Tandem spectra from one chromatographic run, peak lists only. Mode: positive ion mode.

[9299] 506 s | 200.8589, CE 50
strong (>30%): 82.9447 80.9480
medium (5-30%): 53.5050 123.6146 56.0357

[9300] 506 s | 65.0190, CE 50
strong (>30%): 59.4951

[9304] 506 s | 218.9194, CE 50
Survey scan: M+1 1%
strong (>30%): 82.9448
medium (5-30%): 90.9766
weak (<5%): 74.6869 64.0523

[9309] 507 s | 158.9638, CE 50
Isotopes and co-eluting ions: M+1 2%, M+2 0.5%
strong (>30%): 90.9765
weak (<5%): 64.2435 47.2705

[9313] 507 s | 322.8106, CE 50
strong (>30%): 80.9477
medium (5-30%): 242.9598 52.6938
weak (<5%): 59.5236 121.8456 82.6100

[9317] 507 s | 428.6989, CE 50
strong (>30%): 80.9478
medium (5-30%): 177.7586 283.7373 85.4319

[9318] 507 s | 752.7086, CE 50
strong (>30%): 80.9478 228.4258
medium (5-30%): 87.7492 128.0699 299.2379

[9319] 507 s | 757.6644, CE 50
strong (>30%): 615.2972 292.5042 173.4322

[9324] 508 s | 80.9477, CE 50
strong (>30%): 80.9478

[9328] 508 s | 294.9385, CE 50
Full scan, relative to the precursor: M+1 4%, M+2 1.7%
strong (>30%): 90.9766
medium (5-30%): 158.9637
weak (<5%): 94.6177 108.5846 226.5184 50.4720 58.5307 62.1398 62.9580 99.7210

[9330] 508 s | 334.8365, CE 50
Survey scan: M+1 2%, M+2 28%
strong (>30%): 80.9477 82.9447
medium (5-30%): 90.9768 99.0290

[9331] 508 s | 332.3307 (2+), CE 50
strong (>30%): 91.0541 332.3308 80.9477
medium (5-30%): 240.2682 241.2722
weak (<5%): 92.0577 90.9765 487.1638 83.7751 115.7756

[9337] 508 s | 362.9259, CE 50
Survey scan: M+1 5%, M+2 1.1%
strong (>30%): 90.9765
medium (5-30%): 158.9640

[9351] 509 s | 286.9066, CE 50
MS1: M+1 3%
strong (>30%): 82.9448
medium (5-30%): 90.9767 271.5958 74.2809 65.7190 91.6787 72.5573 65.4686

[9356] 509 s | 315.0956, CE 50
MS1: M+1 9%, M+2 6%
strong (>30%): 247.1079 144.9931 80.9483
medium (5-30%): 60.0368

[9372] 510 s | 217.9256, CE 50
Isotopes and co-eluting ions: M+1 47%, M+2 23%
strong (>30%): 80.9478
medium (5-30%): 52.7431 75.3555 151.7712 57.6204

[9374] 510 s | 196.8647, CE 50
strong (>30%): 80.9479 115.6393 70.5735

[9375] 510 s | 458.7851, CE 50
strong (>30%): 80.9480 416.4095 108.9576 278.2982

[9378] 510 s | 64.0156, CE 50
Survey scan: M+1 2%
strong (>30%): 64.0157
medium (5-30%): 43.1278 44.6942 52.6222

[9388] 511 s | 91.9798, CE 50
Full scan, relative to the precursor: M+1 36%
strong (>30%): 62.9165 40.6819 60.6269 64.3749 54.6288

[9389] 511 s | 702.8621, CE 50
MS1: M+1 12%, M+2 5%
strong (>30%): 90.9765 226.9515 158.9639
weak (<5%): 301.6789

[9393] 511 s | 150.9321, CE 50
strong (>30%): 82.9453 45.0335 94.1343 84.0933 91.5301 101.4996 68.4331

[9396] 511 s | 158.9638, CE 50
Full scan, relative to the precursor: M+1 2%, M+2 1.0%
strong (>30%): 90.9766

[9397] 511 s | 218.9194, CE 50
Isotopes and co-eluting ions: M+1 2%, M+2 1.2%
strong (>30%): 82.9448
medium (5-30%): 90.9766
weak (<5%): 80.9480

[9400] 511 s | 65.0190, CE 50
strong (>30%): 57.3974

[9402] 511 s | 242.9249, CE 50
strong (>30%): 166.1405 106.9507 165.1096 90.8644

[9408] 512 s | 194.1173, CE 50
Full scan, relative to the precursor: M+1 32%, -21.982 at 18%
strong (>30%): 135.0439 194.1173
medium (5-30%): 58.0653 107.0491

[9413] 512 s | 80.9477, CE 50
strong (>30%): 80.9478
weak (<5%): 60.9567 68.0753 48.9850

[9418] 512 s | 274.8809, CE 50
strong (>30%): 80.9479 131.1424 147.3743 105.9593

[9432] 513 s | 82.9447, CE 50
strong (>30%): 42.0338 82.9449
weak (<5%): 45.9592

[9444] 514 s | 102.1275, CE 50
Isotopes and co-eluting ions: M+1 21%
strong (>30%): 102.1277
medium (5-30%): 74.0966 46.0650 58.0652
weak (<5%): 47.9273 46.9836

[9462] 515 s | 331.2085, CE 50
strong (>30%): 331.2094 234.7989 79.7863 219.2108 257.3313 305.4532 54.6425 65.7953 60.4646

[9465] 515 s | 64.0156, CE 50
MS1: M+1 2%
strong (>30%): 64.0158
medium (5-30%): 54.6150

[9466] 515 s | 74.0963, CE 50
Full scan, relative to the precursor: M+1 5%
strong (>30%): 74.0964
medium (5-30%): 46.0651

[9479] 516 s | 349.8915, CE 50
strong (>30%): 79.5147 68.4207 131.6361 170.5914 69.9018

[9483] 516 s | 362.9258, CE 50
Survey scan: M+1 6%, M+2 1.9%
strong (>30%): 90.9766 158.9638
weak (<5%): 261.6193 79.4957 89.2611 95.3788 274.7544 79.5130 100.3008 116.4026

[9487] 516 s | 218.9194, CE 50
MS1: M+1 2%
strong (>30%): 82.9447
medium (5-30%): 90.9765 60.0747 90.0608

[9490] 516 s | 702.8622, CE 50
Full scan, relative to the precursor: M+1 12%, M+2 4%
strong (>30%): 90.9765 226.9519 158.9639
medium (5-30%): 611.4324 494.2554 101.9752 471.8744 278.9165

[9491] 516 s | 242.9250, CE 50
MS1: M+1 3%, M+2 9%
strong (>30%): 236.2781 61.6785 92.3610 79.9114

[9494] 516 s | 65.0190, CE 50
strong (>30%): 44.5496

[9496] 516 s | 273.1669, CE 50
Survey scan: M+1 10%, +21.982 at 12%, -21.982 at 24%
strong (>30%): 273.1690 180.0817 65.3031 58.5132 151.5223 164.5781 128.8514 51.1292

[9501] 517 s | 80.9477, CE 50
strong (>30%): 80.9478
medium (5-30%): 53.0384 71.6856 55.5893 68.5952 62.1292 69.5182 61.0147

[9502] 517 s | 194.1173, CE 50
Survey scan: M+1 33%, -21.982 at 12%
strong (>30%): 135.0439 194.1171 58.0652
medium (5-30%): 107.0493 135.8522

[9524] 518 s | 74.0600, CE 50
strong (>30%): 46.0651
medium (5-30%): 74.0599

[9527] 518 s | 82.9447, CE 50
strong (>30%): 42.0338
weak (<5%): 69.7259 52.1019 75.5322

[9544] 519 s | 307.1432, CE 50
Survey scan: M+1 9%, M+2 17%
strong (>30%): 187.0532 90.9766 261.1385 77.9327

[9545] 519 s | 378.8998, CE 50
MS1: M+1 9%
strong (>30%): 241.9883 254.7609 125.4008 139.5616 50.6497 102.1590 94.1872

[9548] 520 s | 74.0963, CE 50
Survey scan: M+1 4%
strong (>30%): 74.0964
medium (5-30%): 46.0651

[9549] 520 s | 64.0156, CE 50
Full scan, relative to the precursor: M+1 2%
strong (>30%): 64.0157 51.4643

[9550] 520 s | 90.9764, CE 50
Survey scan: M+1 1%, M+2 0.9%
strong (>30%): 90.9764 72.2064

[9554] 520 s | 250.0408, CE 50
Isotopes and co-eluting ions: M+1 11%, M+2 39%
strong (>30%): 250.0412 235.0183 136.0878 92.9639
medium (5-30%): 169.2101

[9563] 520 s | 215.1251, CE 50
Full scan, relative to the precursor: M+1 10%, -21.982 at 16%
strong (>30%): 215.1258 74.0513 160.0359 207.0128 115.9502

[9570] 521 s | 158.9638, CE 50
strong (>30%): 90.9769 72.0810 131.1182 53.9514

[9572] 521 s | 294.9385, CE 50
strong (>30%): 90.9766 152.2767 79.2218 226.6476 94.1271 66.4533 75.5793 269.3690 52.8826 96.1445

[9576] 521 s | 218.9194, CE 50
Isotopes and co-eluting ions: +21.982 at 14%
strong (>30%): 82.9450 118.7622

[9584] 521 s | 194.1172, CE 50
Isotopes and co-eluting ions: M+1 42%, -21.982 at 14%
strong (>30%): 135.0441 194.1172 58.0651
medium (5-30%): 107.0493

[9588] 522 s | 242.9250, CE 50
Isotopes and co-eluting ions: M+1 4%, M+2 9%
strong (>30%): 216.8084 65.0189 187.0389 73.4022

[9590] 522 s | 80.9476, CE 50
strong (>30%): 80.9476 49.6810 69.0249 44.7865

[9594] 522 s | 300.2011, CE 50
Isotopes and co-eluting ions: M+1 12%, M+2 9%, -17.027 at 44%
strong (>30%): 161.5884 273.4901 102.4176

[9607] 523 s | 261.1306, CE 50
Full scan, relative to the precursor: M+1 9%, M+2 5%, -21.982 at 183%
strong (>30%): 261.1318 86.0965 84.0447
medium (5-30%): 92.9400

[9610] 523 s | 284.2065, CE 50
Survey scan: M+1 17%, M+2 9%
strong (>30%): 182.1955 82.6897 86.6570

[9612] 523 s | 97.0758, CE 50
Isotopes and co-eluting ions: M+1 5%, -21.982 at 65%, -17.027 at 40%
strong (>30%): 97.0759
medium (5-30%): 50.3300

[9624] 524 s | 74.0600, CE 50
strong (>30%): 46.0651
medium (5-30%): 74.0603

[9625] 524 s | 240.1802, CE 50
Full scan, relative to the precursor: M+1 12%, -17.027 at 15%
strong (>30%): 219.6959 99.4352 213.2982 63.3566

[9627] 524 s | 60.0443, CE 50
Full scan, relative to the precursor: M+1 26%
strong (>30%): 60.0443 43.0178
weak (<5%): 47.2581 42.7810

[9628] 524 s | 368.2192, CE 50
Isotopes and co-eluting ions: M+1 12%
strong (>30%): 313.3894 286.8581 51.6019 194.1693

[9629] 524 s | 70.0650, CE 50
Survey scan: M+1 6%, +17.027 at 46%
strong (>30%): 70.0652
medium (5-30%): 67.7993

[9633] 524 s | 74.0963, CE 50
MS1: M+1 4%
strong (>30%): 74.0964
medium (5-30%): 46.0651

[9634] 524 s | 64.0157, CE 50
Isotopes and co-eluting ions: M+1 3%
strong (>30%): 50.6935 61.0711 48.2909

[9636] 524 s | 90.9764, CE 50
strong (>30%): 126.0958 807.8088

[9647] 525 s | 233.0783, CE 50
strong (>30%): 94.9416 79.1274 161.7247 200.2551 98.6882 68.5890

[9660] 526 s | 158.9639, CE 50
strong (>30%): 131.1181 72.0810 44.0495 89.1101 91.0846

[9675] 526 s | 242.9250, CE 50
strong (>30%): 122.8941 94.2703 59.4911 138.0644 59.5706 59.8618

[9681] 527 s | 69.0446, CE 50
strong (>30%): 69.0447
medium (5-30%): 57.6791

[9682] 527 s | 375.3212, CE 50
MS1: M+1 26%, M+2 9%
strong (>30%): 290.0111 305.3622 131.6676 157.1854 56.1088

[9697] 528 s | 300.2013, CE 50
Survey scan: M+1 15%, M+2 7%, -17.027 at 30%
strong (>30%): 119.8211 112.9101 80.8318 166.3167 54.6657 58.5394 88.8613

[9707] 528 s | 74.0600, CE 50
strong (>30%): 46.0651
medium (5-30%): 74.0605

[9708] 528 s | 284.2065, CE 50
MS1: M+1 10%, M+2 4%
strong (>30%): 77.6199 155.5266 60.2507

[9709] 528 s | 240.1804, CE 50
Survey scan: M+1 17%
strong (>30%): 96.7615 51.5321 69.1027 92.0942 66.2921

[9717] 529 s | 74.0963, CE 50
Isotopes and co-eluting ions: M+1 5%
strong (>30%): 74.0964
medium (5-30%): 46.0650

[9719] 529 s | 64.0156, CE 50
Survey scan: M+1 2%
strong (>30%): 60.7105 54.2646 55.6716

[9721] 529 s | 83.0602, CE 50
strong (>30%): 42.0338 83.0602

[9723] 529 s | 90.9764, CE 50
strong (>30%): 52.9683 85.0157 40.9305 45.0142 48.8965 68.0515 48.9109 40.9190 70.9926 45.0257

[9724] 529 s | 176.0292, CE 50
strong (>30%): 60.0809 134.0190 99.0430

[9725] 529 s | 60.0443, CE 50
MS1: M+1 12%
strong (>30%): 60.0443 43.0178
weak (<5%): 42.0338 49.5392 45.2389 54.3589

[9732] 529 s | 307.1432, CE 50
strong (>30%): 266.4422 259.7101 64.5729 55.2501 142.3395 215.8408

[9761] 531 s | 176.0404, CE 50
strong (>30%): 134.0192 117.0544 59.9236

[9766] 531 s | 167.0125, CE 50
strong (>30%): 84.9597 70.0655 153.8387

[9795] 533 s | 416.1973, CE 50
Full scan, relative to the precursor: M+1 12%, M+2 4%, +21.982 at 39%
strong (>30%): 136.0479 94.9178 154.0589 50.9631

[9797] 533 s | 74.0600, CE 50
strong (>30%): 46.0651
medium (5-30%): 74.0602

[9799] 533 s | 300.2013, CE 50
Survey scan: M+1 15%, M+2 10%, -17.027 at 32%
strong (>30%): 74.0256 113.8439 90.0413 70.9834

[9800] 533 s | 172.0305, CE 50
strong (>30%): 40.9611 67.0544
medium (5-30%): 43.9983 109.1021 53.9599 42.0633

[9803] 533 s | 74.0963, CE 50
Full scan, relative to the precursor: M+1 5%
strong (>30%): 74.0964
medium (5-30%): 46.0651

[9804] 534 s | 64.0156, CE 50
strong (>30%): 60.9571 41.6121 45.2365

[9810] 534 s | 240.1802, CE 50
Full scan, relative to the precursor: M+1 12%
strong (>30%): 94.6510 102.5569 186.9566 57.6929 149.4720 72.7454 113.0779 120.0085 57.5500 89.5797

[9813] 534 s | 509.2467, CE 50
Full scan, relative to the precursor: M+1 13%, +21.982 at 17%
strong (>30%): 247.1099 156.5226 64.6634 91.1823

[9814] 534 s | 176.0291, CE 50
strong (>30%): 134.0186
medium (5-30%): 158.0302 86.9928 77.0859

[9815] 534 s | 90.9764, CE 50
strong (>30%): 45.0530 71.4931

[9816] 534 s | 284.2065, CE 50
strong (>30%): 66.2233 80.6644

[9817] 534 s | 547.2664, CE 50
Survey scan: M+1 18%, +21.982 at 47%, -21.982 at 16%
strong (>30%): 402.7733 264.3786 222.5410 245.5306 278.0458 61.9115 273.6923

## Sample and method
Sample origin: Homo sapiens (uninfected)
Instrument: Thermo Orbitrap Exploris 240
Health: uninfected
Time: 12 h
Treatment: vehicle (DMSO)
Material: red blood cells
Run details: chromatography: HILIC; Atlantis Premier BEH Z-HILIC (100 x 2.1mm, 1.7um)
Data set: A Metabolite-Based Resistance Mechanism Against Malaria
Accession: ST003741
